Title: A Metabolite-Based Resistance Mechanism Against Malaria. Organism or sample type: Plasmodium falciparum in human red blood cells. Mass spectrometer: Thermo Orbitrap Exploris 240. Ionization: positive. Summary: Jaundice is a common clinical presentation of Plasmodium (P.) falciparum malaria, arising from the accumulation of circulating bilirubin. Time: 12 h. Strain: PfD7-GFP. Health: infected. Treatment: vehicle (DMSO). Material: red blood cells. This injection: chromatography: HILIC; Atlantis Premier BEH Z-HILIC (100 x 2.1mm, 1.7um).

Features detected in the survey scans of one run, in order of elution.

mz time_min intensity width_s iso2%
779.9724 14.50 8.8e4 8 -
894.4082 14.50 8.7e4 14 -
891.9407 14.52 1.9e5 5 -
844.6630 14.52 1.4e5 22 -
891.5261 14.52 1.1e5 9 -
850.5606 14.52 8.3e4 6 -
892.4695 14.52 8.1e4 19 -
591.3148 14.52 6.0e4 9 -
888.1167 14.53 1.3e5 13 -
887.9388 14.53 1.2e5 11 -
779.7902 14.53 1.2e5 24 -
889.0574 14.53 1.0e5 7 -
801.4202 14.53 9.9e4 9 -
837.1620 14.53 9.5e4 16 -
838.4392 14.53 9.0e4 11 -
840.7768 14.53 8.8e4 13 -
61.0395 14.53 8.4e4 149 -
842.0548 14.55 1.3e5 21 -
885.5741 14.55 1.1e5 10 -
837.2753 14.55 1.1e5 25 -
779.8814 14.55 1.1e5 9 -
798.9460 14.55 9.7e4 20 -
805.5297 14.55 7.3e4 6 -
796.1037 14.57 2.1e5 7 -
846.6636 14.57 1.6e5 27 -
894.1715 14.57 1.6e5 23 -
838.3865 14.57 1.5e5 29 -
797.8944 14.57 1.4e5 17 -
847.0517 14.57 1.4e5 17 -
889.5269 14.57 1.3e5 24 -
888.2905 14.57 1.3e5 15 -
843.1103 14.57 1.3e5 15 -
892.7038 14.57 1.2e5 25 -
714.8084 14.57 1.2e5 8 -
896.8213 14.57 1.2e5 9 -
98.9744 14.57 6.0e4 14 -
90.1104 14.58 3.0e5 7 -
893.4117 14.58 2.7e5 6 -
779.6995 14.58 2.7e5 8 -
245.2331 14.58 1.7e5 23 -
798.4202 14.58 1.5e5 22 -
800.5258 14.58 1.5e5 9 -
888.3511 14.58 1.5e5 7 -
887.8217 14.58 1.4e5 7 -
723.3355 14.58 1.3e5 9 -
882.6314 14.58 8.0e4 6 -
388.2534 14.58 6.0e4 7 -
843.8897 14.60 2.2e5 8 -
887.2914 14.60 1.3e5 14 -
846.6081 14.60 1.1e5 13 -
798.6314 14.60 1.1e5 7 -
800.1020 14.60 1.1e5 20 -
892.6451 14.60 9.3e4 12 -
837.4967 14.60 9.0e4 8 -
755.0969 14.60 8.3e4 6 -
799.6325 14.61 1.8e5 24 -
842.9429 14.61 1.7e5 7 -
887.3486 14.61 1.6e5 23 -
839.6097 14.61 1.5e5 7 -
891.7632 14.61 1.4e5 10 -
799.7340 14.61 1.3e5 7 -
800.1549 14.61 1.2e5 22 -
839.2205 14.61 9.6e4 14 -
802.1558 14.61 8.2e4 8 -
793.2603 14.61 6.9e4 7 -
805.6878 14.63 1.7e5 10 -
887.4077 14.63 1.1e5 19 -
794.2620 14.63 6.7e4 13 -
799.9447 14.64 2.2e5 7 -
234.1807 14.64 1.9e5 7 -
839.1655 14.64 1.4e5 7 -
802.2076 14.64 1.2e5 6 -
795.9986 14.64 1.1e5 11 -
893.7599 14.64 1.1e5 6 -
794.2107 14.64 1.0e5 22 -
850.5038 14.64 1.0e5 5 -
893.6441 14.64 9.3e4 6 -
723.2389 14.66 2.0e5 7 -
891.5851 14.66 1.7e5 18 -
797.5786 14.66 1.3e5 7 -
887.9948 14.66 1.2e5 7 -
847.8287 14.66 1.0e5 16 -
802.0495 14.66 9.5e4 7 -
234.1443 14.66 9.0e4 4 -
795.2610 14.66 8.9e4 10 -
889.4105 14.66 7.3e4 7 -
842.3318 14.67 2.7e5 16 -
194.1170 14.67 2.4e5 6 -
893.0567 14.67 2.0e5 12 -
891.4687 14.67 1.9e5 30 -
799.8915 14.67 8.5e4 18 -
721.0487 14.69 1.5e5 19 -
896.7619 14.69 1.2e5 9 -
892.5274 14.69 1.0e5 5 -
886.6994 14.69 9.6e4 9 -
756.4492 14.69 6.9e4 8 -
857.0667 14.69 6.8e4 13 -
799.7858 14.69 6.6e4 8 -
802.2608 14.71 1.2e5 6 -
891.3530 14.71 1.1e5 14 -
894.4091 14.71 8.2e4 7 -
848.9406 14.71 7.8e4 4 -
846.7741 14.72 1.8e5 8 -
342.1387 14.72 1.3e5 6 -
885.6316 14.72 1.1e5 9 -
895.6446 14.72 1.0e5 18 -
798.6335 14.72 8.2e4 6 -
794.9981 14.72 6.5e4 10 -
756.5004 14.74 1.2e5 15 -
886.6419 14.74 1.1e5 8 -
793.2085 14.74 1.0e5 15 -
896.3486 14.74 9.2e4 11 -
794.3665 14.74 7.6e4 5 -
194.1170 14.75 2.8e5 6 -
838.1080 14.75 1.6e5 14 -
723.1918 14.75 1.6e5 10 -
896.4673 14.75 1.2e5 19 -
887.1739 14.75 1.2e5 13 -
838.2756 14.75 1.1e5 13 -
802.4200 14.75 1.1e5 8 -
839.2762 14.75 1.0e5 26 -
836.3343 14.75 8.2e4 8 -
887.5840 14.75 7.4e4 8 -
887.9369 14.75 7.2e4 4 -
838.4966 14.75 6.4e4 4 -
104.0703 14.75 5.9e4 18 -
688.4112 14.77 1.4e5 10 -
798.2103 14.77 1.3e5 17 -
857.8695 14.77 9.7e4 34 -
892.6444 14.77 8.4e4 6 -
190.1256 14.77 6.3e4 21 -
431.1014 14.78 2.7e5 7 -
805.5810 14.78 1.8e5 4 -
844.0536 14.78 1.7e5 8 -
794.4195 14.78 1.7e5 8 -
449.0762 14.78 1.2e5 6 -
758.2000 14.78 1.1e5 7 -
887.8782 14.78 9.5e4 9 -
124.0390 14.78 8.7e4 47 -
760.2486 14.78 8.6e4 6 -
723.1441 14.78 8.1e4 7 -
795.8411 14.78 7.1e4 6 -
842.8884 14.80 1.8e5 12 -
794.9455 14.80 1.3e5 40 -
759.1505 14.80 1.2e5 13 -
797.7892 14.80 1.0e5 10 -
802.5781 14.80 9.2e4 6 -
795.1034 14.80 8.9e4 7 -
837.7739 14.80 8.7e4 11 -
723.3832 14.81 2.4e5 8 -
885.5198 14.81 1.2e5 14 -
885.5767 14.81 1.2e5 8 -
721.5727 14.81 1.0e5 10 -
839.3875 14.81 8.5e4 19 -
890.1748 14.81 8.5e4 10 -
760.0998 14.81 8.1e4 7 -
562.3029 14.81 7.0e4 11 -
799.6851 14.83 1.8e5 14 -
839.0534 14.83 1.8e5 15 -
721.4779 14.83 1.5e5 6 -
756.3994 14.83 1.5e5 6 -
800.3148 14.83 1.4e5 8 -
805.6345 14.83 1.1e5 22 -
802.2058 14.83 8.6e4 8 -
840.1082 14.83 8.5e4 9 -
888.9375 14.83 8.3e4 11 -
714.5581 14.83 8.1e4 9 -
846.9977 14.84 1.3e5 18 -
210.1095 14.84 1.3e5 70 -
843.2189 14.84 1.1e5 19 -
892.4097 14.84 1.1e5 9 -
838.4420 14.84 1.1e5 11 -
723.4301 14.84 1.0e5 6 -
795.1569 14.84 1.0e5 10 -
838.6111 14.84 9.4e4 10 -
891.2354 14.86 3.1e5 6 -
800.0495 14.86 1.7e5 22 -
796.4721 14.86 1.6e5 6 -
796.0509 14.86 1.5e5 12 -
758.2502 14.86 1.5e5 7 -
755.0480 14.86 1.2e5 12 -
844.8860 14.86 1.2e5 22 -
882.5761 14.86 8.7e4 6 -
802.1554 14.86 7.9e4 7 -
888.4079 14.87 1.6e5 9 -
892.7617 14.87 1.4e5 15 -
895.2888 14.87 1.0e5 6 -
802.5249 14.87 8.4e4 6 -
756.2513 14.87 7.5e4 6 -
847.6614 14.87 6.5e4 8 -
799.4745 14.89 4.5e5 8 -
837.9969 14.89 1.8e5 19 -
888.2914 14.89 1.7e5 23 -
837.8858 14.89 1.7e5 30 -
893.5289 14.89 1.7e5 12 -
804.5270 14.89 1.2e5 9 -
837.2200 14.89 1.2e5 21 -
758.5507 14.89 1.2e5 13 -
798.7365 14.89 1.2e5 11 -
798.8937 14.89 8.8e4 16 -
